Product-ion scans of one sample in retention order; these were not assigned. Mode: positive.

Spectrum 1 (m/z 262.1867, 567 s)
90.9770 (int. 89)
115.9597 (int. 31)
126.0270 (int. 100)
158.9664 (int. 31)
163.0488 (int. 26)
203.0804 (int. 26)
204.9821 (int. 28)
216.1527 (int. 20)
219.0655 (int. 25)
251.9111 (int. 36)

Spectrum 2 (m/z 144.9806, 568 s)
85.0381 (int. 5)
121.9656 (int. 100)
123.9634 (int. 3)
131.9611 (int. 10)
144.9814 (int. 24)

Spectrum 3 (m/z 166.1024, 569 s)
84.0467 (int. 10)
124.0867 (int. 100)
125.0791 (int. 6)
149.0889 (int. 3)

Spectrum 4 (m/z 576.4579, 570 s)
140.0693 (int. 15)
157.1205 (int. 15)
203.1132 (int. 9)
289.2455 (int. 9)
335.2505 (int. 9)
369.2216 (int. 13)
445.3462 (int. 12)
491.8746 (int. 11)
504.3855 (int. 9)
571.9023 (int. 10)
573.2484 (int. 11)
573.2804 (int. 11)
573.3114 (int. 14)
573.3654 (int. 29)
573.4424 (int. 10)
573.4882 (int. 25)
574.3578 (int. 11)
574.3905 (int. 12)
574.4929 (int. 11)
574.7115 (int. 12)
574.9064 (int. 10)
576.4605 (int. 100)

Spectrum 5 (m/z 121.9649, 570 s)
121.0756 (int. 12)
121.9651 (int. 100)
122.0702 (int. 17)
122.0952 (int. 77)

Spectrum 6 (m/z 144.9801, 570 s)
103.9558 (int. 6)
121.9656 (int. 100)
123.9630 (int. 6)
131.9595 (int. 13)
144.9820 (int. 29)

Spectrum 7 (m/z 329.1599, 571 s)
83.0572 (int. 19)
90.9741 (int. 100)
124.0855 (int. 46)
125.0187 (int. 18)
126.0937 (int. 22)
147.1158 (int. 21)
165.1119 (int. 18)
167.0721 (int. 18)
192.0310 (int. 16)
204.8905 (int. 21)
212.0956 (int. 33)
221.0779 (int. 15)
255.1185 (int. 54)
263.9583 (int. 43)
284.8157 (int. 18)
312.2477 (int. 14)
327.1446 (int. 43)
327.1920 (int. 21)
327.3815 (int. 16)

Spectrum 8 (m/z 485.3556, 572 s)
119.0062 (int. 16)
133.0216 (int. 13)
133.0755 (int. 5)
137.0579 (int. 6)
169.0356 (int. 9)
181.9505 (int. 5)
187.1455 (int. 6)
211.1036 (int. 6)
216.9147 (int. 5)
218.9121 (int. 5)
235.9445 (int. 5)
237.1597 (int. 5)
241.1530 (int. 5)
252.1299 (int. 7)
281.1318 (int. 5)
283.1734 (int. 7)
425.2132 (int. 5)
443.0010 (int. 7)
465.3879 (int. 5)
483.2131 (int. 6)
483.2597 (int. 11)
485.3559 (int. 100)

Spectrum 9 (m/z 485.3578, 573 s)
107.0003 (int. 5)
119.0081 (int. 36)
123.0417 (int. 4)
124.0867 (int. 4)
138.0608 (int. 3)
181.9484 (int. 5)
206.0858 (int. 3)
252.0188 (int. 4)
268.0221 (int. 4)
274.9659 (int. 4)
283.1200 (int. 3)
284.9773 (int. 4)
322.9736 (int. 4)
337.1220 (int. 4)
351.1745 (int. 4)
379.1966 (int. 4)
411.2964 (int. 7)
416.2852 (int. 3)
482.4048 (int. 3)
483.2515 (int. 7)
483.3032 (int. 6)
485.3555 (int. 100)

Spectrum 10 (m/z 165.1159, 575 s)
81.0425 (int. 3)
83.0611 (int. 10)
84.0440 (int. 3)
107.0590 (int. 3)
124.0862 (int. 100)
125.0696 (int. 12)
129.0470 (int. 4)
147.0296 (int. 4)
148.0856 (int. 15)
165.1135 (int. 40)

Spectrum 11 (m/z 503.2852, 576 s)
87.0421 (int. 5)
119.0075 (int. 6)
147.0141 (int. 6)
163.0750 (int. 5)
168.0724 (int. 6)
180.0485 (int. 5)
184.8900 (int. 9)
200.9517 (int. 5)
221.1155 (int. 7)
231.1570 (int. 7)
252.0995 (int. 7)
293.1673 (int. 6)
295.8992 (int. 5)
297.9911 (int. 5)
358.9421 (int. 7)
447.3329 (int. 5)
458.2914 (int. 7)
459.2682 (int. 5)
501.2010 (int. 5)
501.2764 (int. 15)
501.3228 (int. 15)
503.2835 (int. 100)

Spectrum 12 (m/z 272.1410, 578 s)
123.0418 (int. 12)
124.0858 (int. 6)
148.0825 (int. 11)
150.0882 (int. 7)
173.0942 (int. 6)
189.1107 (int. 6)
214.1195 (int. 16)
230.1413 (int. 100)
231.0889 (int. 8)
231.1272 (int. 14)
232.1458 (int. 7)
270.1987 (int. 8)
270.2801 (int. 35)

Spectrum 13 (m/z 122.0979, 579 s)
121.0820 (int. 10)
121.9660 (int. 100)
122.0560 (int. 7)
122.0734 (int. 18)
122.0966 (int. 54)

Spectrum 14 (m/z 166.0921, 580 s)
107.0595 (int. 8)
124.0860 (int. 100)
125.0696 (int. 17)
148.0897 (int. 7)
148.1097 (int. 3)
149.0802 (int. 6)
149.1014 (int. 4)

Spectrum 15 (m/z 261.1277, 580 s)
90.9770 (int. 4)
126.0267 (int. 8)
147.1065 (int. 9)
163.0875 (int. 4)
165.0686 (int. 6)
203.0970 (int. 5)
218.1375 (int. 3)
220.1073 (int. 4)
243.1193 (int. 3)
259.1262 (int. 4)
261.1310 (int. 100)

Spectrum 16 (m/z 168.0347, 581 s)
96.0687 (int. 21)
108.0393 (int. 24)
109.0716 (int. 28)
113.0590 (int. 35)
124.0897 (int. 39)
125.0835 (int. 84)
126.0678 (int. 42)
127.0805 (int. 18)
150.0636 (int. 37)
151.0116 (int. 100)
151.0710 (int. 32)
151.0948 (int. 27)
152.0065 (int. 55)
168.0317 (int. 21)

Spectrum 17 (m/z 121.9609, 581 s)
103.9514 (int. 15)
121.9644 (int. 100)

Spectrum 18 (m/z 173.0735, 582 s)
113.0661 (int. 7)
130.0615 (int. 41)
134.0588 (int. 5)
173.0775 (int. 100)

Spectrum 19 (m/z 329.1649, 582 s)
90.9786 (int. 100)
124.0933 (int. 38)
139.0587 (int. 38)
147.0130 (int. 29)
148.0973 (int. 52)
156.0758 (int. 28)
158.9670 (int. 68)
166.0995 (int. 43)
169.0287 (int. 55)
181.0915 (int. 43)
190.9695 (int. 37)
195.1061 (int. 34)
207.1303 (int. 54)
227.1196 (int. 32)
245.1956 (int. 65)
253.1439 (int. 31)
263.0094 (int. 45)
267.1462 (int. 32)
283.1537 (int. 46)
294.3176 (int. 29)
302.0928 (int. 32)
308.2310 (int. 46)

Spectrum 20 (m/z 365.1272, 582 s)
90.9770 (int. 74)
92.9838 (int. 29)
113.0624 (int. 27)
115.0751 (int. 20)
157.1218 (int. 27)
158.9629 (int. 53)
165.0739 (int. 26)
195.1019 (int. 23)
214.0487 (int. 16)
226.9466 (int. 100)
229.0818 (int. 17)
230.9834 (int. 17)
233.0094 (int. 20)
235.0960 (int. 26)
251.1292 (int. 17)
252.8687 (int. 18)
277.1367 (int. 37)
305.1369 (int. 19)
305.1725 (int. 48)
317.1778 (int. 17)
363.1726 (int. 27)
363.2061 (int. 73)

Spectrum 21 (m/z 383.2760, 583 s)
80.9511 (int. 11)
127.0239 (int. 11)
128.9921 (int. 10)
137.0552 (int. 11)
151.0133 (int. 7)
154.0266 (int. 9)
163.0750 (int. 18)
177.1171 (int. 12)
191.0673 (int. 7)
193.0855 (int. 11)
195.1032 (int. 12)
195.9642 (int. 9)
209.0793 (int. 13)
211.0715 (int. 9)
217.1029 (int. 8)
235.0897 (int. 9)
262.1409 (int. 8)
307.1609 (int. 16)
313.1480 (int. 10)
381.1208 (int. 14)
381.1750 (int. 21)
383.2777 (int. 100)

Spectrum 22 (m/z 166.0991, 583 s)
84.0401 (int. 4)
124.0862 (int. 75)
125.0775 (int. 7)
148.0838 (int. 8)
166.0973 (int. 100)

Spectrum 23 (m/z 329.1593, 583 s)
80.9470 (int. 4)
90.9743 (int. 18)
123.0431 (int. 18)
137.0570 (int. 5)
138.0597 (int. 5)
149.0573 (int. 9)
151.1123 (int. 5)
153.0884 (int. 4)
166.0169 (int. 6)
176.0746 (int. 5)
194.0725 (int. 5)
197.0699 (int. 7)
198.0724 (int. 5)
203.0610 (int. 6)
215.1324 (int. 6)
245.0886 (int. 4)
255.1099 (int. 4)
258.0268 (int. 4)
268.9478 (int. 6)
270.1144 (int. 7)
327.1879 (int. 7)
329.1582 (int. 100)

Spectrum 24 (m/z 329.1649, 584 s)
87.0442 (int. 6)
90.9759 (int. 24)
117.9596 (int. 9)
149.0581 (int. 7)
155.1036 (int. 9)
158.9650 (int. 9)
159.9687 (int. 5)
169.0440 (int. 6)
183.0658 (int. 7)
196.0700 (int. 6)
197.0694 (int. 6)
207.1246 (int. 8)
224.1031 (int. 7)
226.1219 (int. 7)
240.9729 (int. 10)
255.1675 (int. 8)
263.9533 (int. 7)
284.8144 (int. 6)
300.3550 (int. 7)
327.1952 (int. 8)
327.2504 (int. 11)
329.1612 (int. 100)

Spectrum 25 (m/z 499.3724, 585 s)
115.0748 (int. 5)
133.0236 (int. 40)
134.0329 (int. 5)
135.0818 (int. 5)
173.0150 (int. 5)
193.1220 (int. 6)
230.0853 (int. 6)
253.2077 (int. 5)
294.9341 (int. 6)
303.9140 (int. 5)
316.1483 (int. 6)
333.2827 (int. 5)
408.1791 (int. 5)
428.2104 (int. 5)
453.1354 (int. 5)
454.0342 (int. 5)
460.4303 (int. 5)
496.3761 (int. 7)
497.2282 (int. 14)
497.3083 (int. 7)
497.3975 (int. 6)
499.3741 (int. 100)

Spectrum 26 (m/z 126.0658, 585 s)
83.0596 (int. 5)
84.0462 (int. 8)
85.0344 (int. 5)
85.0464 (int. 4)
99.0844 (int. 5)
108.0838 (int. 6)
109.0974 (int. 7)
123.0546 (int. 4)
124.0653 (int. 5)
124.0849 (int. 12)
126.0643 (int. 100)

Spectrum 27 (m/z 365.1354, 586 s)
90.9767 (int. 12)
99.0452 (int. 10)
151.0927 (int. 10)
153.0461 (int. 6)
158.9650 (int. 31)
163.0731 (int. 8)
184.8924 (int. 6)
207.1038 (int. 6)
219.8747 (int. 13)
226.9500 (int. 26)
228.9615 (int. 7)
236.0082 (int. 5)
239.1629 (int. 7)
247.0868 (int. 5)
303.1608 (int. 6)
307.1566 (int. 6)
309.1284 (int. 6)
324.0699 (int. 6)
328.3637 (int. 7)
363.2117 (int. 22)
363.3785 (int. 6)
365.1401 (int. 100)

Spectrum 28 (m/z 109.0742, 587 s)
80.9362 (int. 6)
109.0754 (int. 100)

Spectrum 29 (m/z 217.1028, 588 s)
80.9471 (int. 8)
82.9429 (int. 2)
90.9777 (int. 15)
148.9981 (int. 3)
162.0914 (int. 2)
186.1318 (int. 4)
217.1053 (int. 100)

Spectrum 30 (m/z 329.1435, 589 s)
90.9757 (int. 100)
138.0686 (int. 36)
141.0937 (int. 20)
164.0782 (int. 23)
183.0717 (int. 30)
191.9027 (int. 19)
197.0744 (int. 20)
203.0279 (int. 23)
207.1067 (int. 23)
207.1244 (int. 28)
208.1287 (int. 28)
209.0927 (int. 33)
230.1415 (int. 24)
239.0653 (int. 19)
242.1277 (int. 29)
255.1262 (int. 29)
256.1196 (int. 20)
264.1455 (int. 38)
285.0683 (int. 19)
327.1396 (int. 43)
327.2200 (int. 24)
327.3833 (int. 20)

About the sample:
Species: Homo sapiens
Acquired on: impact
Extract: ethanol-water (9:1)
Time: day 18
Clinical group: healthy
Method: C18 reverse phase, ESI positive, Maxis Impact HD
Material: feces
Study: Malawi Legume Study
Repository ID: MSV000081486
